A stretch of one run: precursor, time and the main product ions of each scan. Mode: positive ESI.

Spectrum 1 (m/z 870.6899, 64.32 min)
183.996|100
827.630|11
811.729|8
810.740|7
685.798|6
852.896|5
606.588|3
769.665|3
708.879|2

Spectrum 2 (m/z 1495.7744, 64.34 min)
1478.167|100
623.730|39
892.748|39
873.748|32
923.544|28
984.874|27
692.537|23
1465.571|21
1056.122|19
897.552|18
720.477|16
1056.862|16
1433.702|16
776.821|14
603.660|13
625.646|13
1139.040|12
818.916|12
1207.438|12
1147.296|12
1101.906|12
862.705|12
1460.110|12
1437.400|11
896.764|10
874.720|10
1436.333|9
1302.021|8

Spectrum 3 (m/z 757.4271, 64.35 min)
381.398|100
739.766|73
380.375|64
740.541|55
697.310|45
698.293|42
184.042|36
363.406|34
738.914|32
699.602|22
341.971|22
672.816|20
423.397|16
633.584|16
364.376|15
418.388|13
419.379|12
635.074|10
343.037|9
645.173|8
730.397|8
379.429|8
728.758|8
467.521|8
747.626|7
701.526|7
393.289|7
714.463|7

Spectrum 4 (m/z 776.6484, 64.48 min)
184.011|100
591.631|8
635.738|5
392.360|5
184.997|4
758.802|4

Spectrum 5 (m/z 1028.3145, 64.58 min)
237.079|100
238.080|23
239.076|16
311.098|6
223.064|4
163.060|4
207.068|3
312.098|2

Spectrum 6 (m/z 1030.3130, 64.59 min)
237.079|100
239.076|43
238.080|41
240.077|8
223.064|7
207.068|5
163.061|5
311.098|4
225.045|3
224.064|3
149.045|3

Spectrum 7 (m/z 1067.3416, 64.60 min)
1050.896|100
1049.934|95
1012.704|82
635.578|76
1011.720|60
636.616|58
1008.224|37
945.644|33
459.228|29
1006.007|25
450.154|23
1032.757|18
388.993|18
956.584|17
759.710|16
980.081|15
1058.908|14
431.354|14
488.542|14
840.791|14
893.843|13
878.892|13
1007.451|12
799.416|12
773.744|12
390.090|11
920.890|11
974.361|11

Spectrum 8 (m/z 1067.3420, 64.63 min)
1011.786|100
1049.010|57
1050.021|47
635.524|39
1007.475|30
461.328|27
459.387|24
801.485|20
756.682|19
491.521|16
727.697|15
457.474|14
388.125|13
460.478|13
389.064|12
879.956|12
328.991|10
656.848|10
1008.239|10
760.617|9
757.804|8
708.668|8
431.286|8
858.711|8
657.707|8
797.759|7
826.381|7
768.930|7

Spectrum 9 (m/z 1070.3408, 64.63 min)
1010.126|100
1053.008|96
1051.919|71
445.325|68
907.891|38
460.540|30
371.113|27
487.498|27
1011.128|27
985.386|27
938.603|26
350.241|24
1014.681|24
921.719|22
1027.137|22
996.285|22
619.949|21
361.438|21
637.854|20
986.084|20
1017.954|18
937.188|17
635.754|17
798.742|17
789.506|17
603.747|17
811.950|17
638.549|17

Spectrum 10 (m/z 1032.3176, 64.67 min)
237.079|100
239.075|65
238.079|53
522.560|40
510.560|31
240.077|17
218.218|9
243.212|9
814.934|8
798.930|8
349.876|8
624.894|8
673.380|8
738.004|8
161.946|8
478.470|8
229.994|7
268.004|7
335.964|7
684.195|7
158.962|7
741.904|7

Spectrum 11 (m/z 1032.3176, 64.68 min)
1032.319|100
983.191|70
237.002|3
238.999|3
981.603|2
522.619|2
238.021|2
510.618|2

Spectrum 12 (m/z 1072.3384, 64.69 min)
1012.257|100
1054.991|92
1054.041|88
1013.079|72
445.264|36
1036.991|33
991.262|22
903.189|21
985.070|21
879.055|21
997.987|20
356.233|19
612.712|19
850.798|18
488.529|18
1063.883|18
976.592|18
489.461|18
926.915|17
987.825|17
797.883|16
461.454|16
750.624|15
942.059|14
1015.811|14
706.961|14
1028.047|14
511.847|14

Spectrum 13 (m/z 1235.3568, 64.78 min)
1187.268|100
1186.146|26
429.240|24
430.074|23
356.115|20
1201.213|19
1218.114|19
355.041|18
431.180|17
609.498|16
503.248|15
1218.893|15
653.487|12
340.963|12
505.165|11
281.135|11
1193.328|9
1178.374|9
583.531|8
504.302|8
660.570|8
601.477|8
579.316|7
521.304|7
447.188|7
445.158|6
299.172|6
1151.743|6

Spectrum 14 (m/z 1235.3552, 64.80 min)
1186.506|100
429.177|61
355.216|56
1185.729|41
1200.399|40
430.273|35
503.213|32
341.183|28
1170.237|25
609.607|24
1217.979|23
1175.169|23
623.597|16
281.079|15
627.667|15
325.080|14
1189.448|13
634.671|13
1074.121|13
1219.026|12
415.171|12
789.909|12
1217.301|11
652.293|11
1184.626|11
1083.033|10
1123.026|10
1199.419|10

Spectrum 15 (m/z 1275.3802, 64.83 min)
1258.231|100
1259.069|95
652.724|86
623.809|72
1216.555|50
839.123|42
649.853|42
1186.087|41
1004.374|40
596.692|40
1100.036|37
667.612|32
699.618|31
1260.105|30
672.535|30
1218.174|29
624.703|29
723.043|28
1228.232|28
617.603|28
1067.019|27
693.555|27
1219.627|25
1145.661|25
664.481|24
1176.219|24
626.378|24
1140.131|23

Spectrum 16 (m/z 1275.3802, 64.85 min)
1187.244|100
1256.995|65
622.756|51
1258.039|41
1186.393|34
928.027|32
666.533|29
623.756|24
652.750|23
1009.760|21
686.425|20
1216.163|20
1109.059|20
1133.766|19
613.361|19
670.753|19
905.474|18
1127.242|16
649.659|16
1258.808|16
650.790|15
698.550|15
1113.091|15
1215.286|15
714.625|15
638.486|14
653.838|14
914.604|14

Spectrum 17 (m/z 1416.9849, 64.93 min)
843.428|100
853.361|94
871.563|92
1399.075|46
825.476|41
1276.132|40
897.585|37
845.609|29
1356.332|26
1381.298|22
1373.678|21
817.431|21
1361.049|20
1350.196|20
869.625|18
879.793|18
1398.312|17
851.419|17
1275.386|17
1163.821|16
547.545|15
799.487|13
1304.809|13
1343.402|13
823.843|12
1371.028|12
1290.330|12
830.630|11

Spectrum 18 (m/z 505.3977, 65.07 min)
487.589|100
488.405|16
486.817|13
497.066|12
469.462|10
445.473|9
211.097|8
151.071|7
447.381|6
123.084|5
137.081|5
179.177|5
407.470|5
435.527|5
379.415|5
449.783|5
403.330|4
283.118|4
170.001|4
281.237|4
461.552|4
411.370|4
417.321|4
463.428|3
429.472|3
264.308|3
263.305|3
168.062|3

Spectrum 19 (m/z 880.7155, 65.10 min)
880.721|100
184.073|24
185.077|2
125.000|1
186.078|1

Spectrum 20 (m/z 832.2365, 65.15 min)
355.070|100
221.084|53
281.051|52
299.061|32
149.045|32
341.018|30
415.037|24
285.009|23
359.028|19
225.043|17
184.073|16
239.095|14
266.999|14
400.984|13
147.066|12
344.976|9
207.032|7
326.966|7
429.088|5
418.995|4
167.056|3
475.003|2
185.077|2

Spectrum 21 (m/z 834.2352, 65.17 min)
355.070|100
357.067|67
221.084|64
281.051|53
356.070|51
149.045|47
299.061|33
341.017|24
225.043|21
282.052|21
283.048|21
285.010|21
417.034|21
415.036|18
239.095|18
147.066|17
222.085|16
223.081|15
359.028|14
343.016|14
301.059|14
300.062|13
266.999|13
164.008|12
184.073|12
342.019|12
416.037|11
402.980|10

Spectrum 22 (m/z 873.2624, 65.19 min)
687.707|100
813.701|99
599.552|84
855.834|72
854.903|60
183.981|52
814.793|39
688.700|39
829.724|31
492.317|23
812.749|15
185.112|14
830.871|13
464.414|11
548.404|11
506.443|10
619.354|10
771.699|9
490.416|9
828.170|8
801.840|8
480.119|8
840.885|8
488.402|8
521.352|8
836.935|7
856.673|7
837.948|7

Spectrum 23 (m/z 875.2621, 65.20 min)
815.717|100
816.745|47
601.635|24
689.820|16
690.767|15
856.804|10
831.792|9
857.876|9
733.761|6
832.822|6
751.841|4
734.911|4
184.112|3
489.549|3
600.815|2
599.734|2
692.787|2
275.072|2

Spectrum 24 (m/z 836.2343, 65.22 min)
357.068|100
355.069|61
221.084|57
356.070|55
149.045|49
281.051|47
283.048|44
164.008|38
358.068|38
120.966|33
223.080|32
282.051|28
359.063|27
299.061|27
343.015|27
222.085|26
301.059|25
184.073|21
147.065|20
792.594|20
239.095|19
417.034|19
300.062|18
285.009|17
225.043|16
361.026|15
151.042|15
402.982|15

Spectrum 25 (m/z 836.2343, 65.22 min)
357.111|100
476.460|54
792.675|51
355.115|50
356.125|46
358.113|37
359.088|28
793.705|20
283.055|19
281.055|16
505.249|13
361.323|12
777.691|12
282.070|12
818.745|12
776.690|11
431.142|11
507.204|10
269.015|9
506.166|8
267.005|8
433.143|7
432.164|6
819.384|6
284.061|6
343.088|6
268.084|5
504.220|5

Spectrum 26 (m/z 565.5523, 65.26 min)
309.228|100
297.229|46
291.230|42
547.563|41
253.294|37
169.069|28
183.095|27
281.229|27
155.082|20
197.177|20
407.444|18
141.043|17
379.469|16
239.183|15
127.073|14
351.328|13
537.645|13
536.629|12
113.115|11
327.338|10
546.575|10
211.212|10
548.407|8
397.336|8
257.233|8
299.313|7
310.348|7
137.029|7

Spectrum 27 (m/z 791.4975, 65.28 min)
606.651|100
435.480|82
417.474|42
649.730|30
184.001|29
605.616|18
650.792|17
321.978|17
773.906|11
774.556|10
667.789|8
645.738|7
772.765|7
693.672|7
648.718|5
731.652|5
671.796|5
647.706|4
184.998|3
747.539|3
592.669|2
607.560|2

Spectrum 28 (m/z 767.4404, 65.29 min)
393.388|100
669.580|57
707.544|43
375.376|40
708.624|34
647.708|32
749.701|27
750.565|24
339.997|22
642.637|19
668.724|17
620.680|16
748.816|14
626.578|14
183.967|13
646.639|12
711.659|10
625.574|6
643.648|5
723.527|5
621.684|5
498.416|4
709.849|4
724.596|3
731.728|3
693.448|2
710.727|2
448.383|2

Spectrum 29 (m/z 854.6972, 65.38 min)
183.986|100
795.707|41
794.711|39
713.724|31
673.781|10
674.786|7
836.852|5
691.723|3
692.851|3
671.814|2
835.913|2
672.822|2

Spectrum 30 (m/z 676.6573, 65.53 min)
676.655|100
292.299|76
310.310|36
658.648|35
264.268|27
95.085|16
109.101|12
280.300|11
506.858|10
137.132|10
121.101|10
337.804|8
296.336|8
280.264|8
341.815|7
236.925|7
667.450|7
302.010|7
203.828|7
123.118|7
296.082|7
453.100|7

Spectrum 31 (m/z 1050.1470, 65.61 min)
525.579|100
526.582|57
524.576|49
527.586|6
268.300|3
296.331|3
269.303|2
297.334|2
507.569|2

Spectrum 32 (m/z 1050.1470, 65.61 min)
525.658|100
524.924|81
526.473|45

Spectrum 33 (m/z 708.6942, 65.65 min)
650.605|100
693.383|93
690.628|92
632.699|72
691.655|54
653.376|35
663.592|19
652.594|18
648.606|12
482.542|11
184.072|11
673.771|9
585.633|9
581.535|9
563.590|8
667.411|8
645.853|8
631.541|7
662.413|6
651.625|6
184.982|5
672.736|5
694.053|5
411.415|5
580.406|5
437.411|5
409.363|5
451.417|5

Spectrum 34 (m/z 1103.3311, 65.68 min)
237.079|100
238.079|38
239.075|24
223.064|6
163.060|5
311.097|5
207.068|4
240.077|4
312.099|3

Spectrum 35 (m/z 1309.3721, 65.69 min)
1261.381|100
1275.380|54
355.048|50
1260.716|46
503.118|41
429.189|36
431.200|31
505.277|30
281.018|23
356.134|21
786.767|19
1259.655|18
1292.225|17
699.588|16
701.958|15
578.199|14
504.115|14
430.226|13
524.759|13
341.033|12
1225.083|11
700.720|10
369.191|10
1193.024|9
698.651|9
683.779|9
343.119|9
1023.253|8

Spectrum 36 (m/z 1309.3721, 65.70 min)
1260.389|100
1291.216|56
429.024|53
698.753|52
430.249|47
356.136|34
503.172|32
355.149|31
1259.489|27
726.719|26
700.711|25
1274.303|25
341.092|25
725.424|22
697.919|20
674.731|18
699.961|17
1292.124|15
701.524|15
543.443|15
1221.125|13
1024.169|13
1133.471|12
504.277|12
1251.973|12
727.717|11
1248.843|11
578.682|11

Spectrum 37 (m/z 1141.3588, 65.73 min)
1124.044|100
1125.026|94
524.613|78
581.390|62
490.423|53
1081.981|39
794.874|32
546.695|32
618.309|31
1020.221|26
857.749|24
594.894|24
1085.243|23
514.492|23
1041.236|22
552.352|22
583.524|21
1083.852|20
943.923|20
1099.435|19
873.331|19
560.474|19
392.409|18
1052.963|18
642.588|18
558.605|17
1079.836|17
751.594|14

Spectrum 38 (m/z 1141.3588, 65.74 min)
1123.082|100
1124.042|55
515.491|44
524.644|43
1081.118|34
514.460|32
1125.226|30
565.314|24
557.480|23
1106.077|21
811.651|20
914.053|18
1067.054|17
558.402|17
393.284|16
1105.150|16
1082.536|15
528.515|15
503.524|15
792.597|14
526.414|12
986.882|12
617.853|12
1040.065|12
1041.929|11
1084.150|11
533.540|11
798.485|11

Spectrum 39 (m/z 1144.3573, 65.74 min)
620.662|100
583.658|42
1126.154|26
1127.082|18
1085.844|15
1085.222|13
485.526|12
648.774|12
862.645|11
517.591|11
321.277|10
524.938|10
533.532|10
809.797|9
892.787|9
490.329|9
491.382|8
536.359|8
1064.407|8
1041.963|8
805.792|7
1010.142|7
878.818|7
693.747|7
516.339|6
1059.877|6
658.466|6
555.534|6

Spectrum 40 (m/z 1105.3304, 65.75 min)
237.079|100
239.076|50
238.080|48
240.077|14
163.060|6
223.064|5
311.098|5
312.098|4
313.095|4
207.068|4
241.072|4
225.059|3
149.045|3
224.064|2
165.057|2

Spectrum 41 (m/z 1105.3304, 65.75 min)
1056.245|100
1054.839|6
237.031|3
834.299|3
1056.889|2

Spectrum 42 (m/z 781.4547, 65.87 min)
407.397|100
389.395|42
764.262|21
340.001|19
656.815|3

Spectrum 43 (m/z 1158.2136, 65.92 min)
1140.161|100
533.483|71
532.455|66
597.519|39
1098.000|21
574.402|18
1141.186|16
634.892|14
531.452|13
547.521|13
598.584|12
1100.147|10
570.550|10
1122.353|10
1026.062|10
996.149|9
435.430|9
577.587|9
549.669|9
575.562|9
554.629|8
1114.616|7
1126.017|7
1058.057|7
1149.810|7
568.855|7
1142.205|7
546.471|6

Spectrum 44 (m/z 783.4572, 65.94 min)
409.502|100
390.482|38
723.677|36
391.472|36
766.575|35
342.107|30
340.012|29
765.706|25
724.552|20
341.109|10
764.883|6
599.673|5
764.002|4
739.725|4
600.710|3
306.379|2
309.341|2

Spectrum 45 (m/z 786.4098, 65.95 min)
392.292|100
448.387|59
184.008|59
768.742|31
395.386|29
420.381|15
474.418|13
767.845|9
339.292|8
364.288|8
645.773|7
726.669|6
476.468|6
367.362|4
423.466|4
769.600|4
725.762|2
408.483|2
294.327|2

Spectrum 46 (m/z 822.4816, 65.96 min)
763.611|100
184.021|97
779.777|61
804.763|16
681.800|12
724.800|10
803.986|9
698.838|7
805.784|6
462.549|5
549.701|5
764.544|5
639.697|5
765.912|4
778.878|4
617.745|3
381.401|3
637.801|3
521.638|3
551.658|3
548.635|3
791.044|3
292.305|3
523.592|3
786.988|3
740.799|3
642.760|3
451.553|3

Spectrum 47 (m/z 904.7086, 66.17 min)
183.984|100
844.728|57
845.758|32
886.854|13
763.756|9
887.701|8
594.599|7
885.833|7
721.775|5
843.858|5
577.642|5
846.823|5
860.623|4
592.634|3
309.224|3
720.876|3
762.803|2
841.906|2
647.673|2

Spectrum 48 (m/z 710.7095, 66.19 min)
652.736|100
521.506|88
693.665|82
465.439|79
493.509|62
439.413|54
549.557|47
692.776|44
411.369|40
325.292|27
467.496|23
437.445|17
423.491|16
311.280|14
692.062|14
283.211|12
675.768|9
654.661|8
451.462|8
479.533|7
507.583|6
655.589|6
495.507|5
381.437|5
339.282|4
634.774|4
353.358|4
564.614|4

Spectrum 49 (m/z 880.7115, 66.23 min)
820.700|100
821.673|63
183.969|47
739.693|28
819.727|8
862.837|4
696.786|3
697.786|3
674.792|2
184.935|2

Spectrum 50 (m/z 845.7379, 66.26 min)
184.034|100
827.861|18
185.005|6
660.719|4
826.940|2
786.728|2

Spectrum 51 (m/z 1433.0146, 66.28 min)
857.604|100
858.605|100
849.560|98
1415.166|73
1414.285|66
850.764|65
871.541|49
1416.028|49
1372.482|46
840.507|42
1389.255|32
822.658|29
796.817|29
867.777|27
885.625|27
611.609|26
824.696|24
575.553|24
1373.289|23
827.855|22
886.641|21
576.822|21
1051.763|20
859.772|19
599.715|19
806.820|18
853.690|18
493.408|18

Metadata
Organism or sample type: Homo sapiens
Instrument: LTQ Orbitrap Velos
Study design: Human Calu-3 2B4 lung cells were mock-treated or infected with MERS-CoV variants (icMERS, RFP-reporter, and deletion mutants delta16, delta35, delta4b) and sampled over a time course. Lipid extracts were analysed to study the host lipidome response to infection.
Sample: treatment: MERS-CoV delta16 mutant infection; material: Calu-3 2B4 cells; method: lipidomics, positive mode; time: 18 hours
Project: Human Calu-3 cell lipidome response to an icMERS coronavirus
